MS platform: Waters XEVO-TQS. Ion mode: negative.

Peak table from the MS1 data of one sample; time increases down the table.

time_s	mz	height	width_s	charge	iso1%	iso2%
735	498.567	3.9e6	61	-	-	-
735	296.922	3.1e6	18	-	-	-
735	240.778	3.1e6	63	-	-	-
735	297.178	2.6e6	16	-	-	-
735	136.232	2.5e6	53	-	-	-
735	204.991	2.3e6	26	-	-	-
735	297.306	2.1e6	37	-	-	-
735	576.020	1.5e6	21	-	-	-
738	172.980	7.5e6	145	-	-	-
738	154.926	6.1e6	108	-	-	-
738	265.169	3.6e6	171	-	-	-
738	176.950	3.6e6	90	-	-	-
738	198.653	3.5e6	21	-	-	-
738	293.081	2.5e6	42	-	-	-
738	477.635	2.3e6	37	-	-	-
738	451.838	2.1e6	24	-	-	-
738	177.206	1.9e6	21	-	-	-
738	453.630	1.6e6	21	-	-	-
738	232.775	1.4e6	21	-	-	-
740	94.488	8.0e6	97	-	-	-
740	76.753	7.5e6	66	-	-	-
740	421.176	3.0e6	84	-	-	-
740	280.725	2.6e6	18	-	-	-
740	498.695	2.5e6	182	-	-	-
740	220.868	2.4e6	71	-	-	-
740	253.197	2.1e6	16	-	-	-
740	196.412	2.0e6	29	-	-	-
740	233.031	1.9e6	26	-	-	-
740	256.783	1.8e6	42	-	-	-
743	172.660	8.1e6	124	-	-	-
743	77.137	6.6e6	95	-	-	-
743	196.796	5.1e6	95	-	-	-
743	77.201	5.1e6	34	-	-	-
743	118.625	4.9e6	119	-	-	-
743	176.758	3.4e6	42	-	-	-
743	77.265	3.3e6	113	-	-	-
743	157.295	3.2e6	142	-	-	-
743	498.823	2.7e6	26	-	-	-
743	204.927	2.6e6	29	-	-	-
743	452.286	1.8e6	21	-	-	-
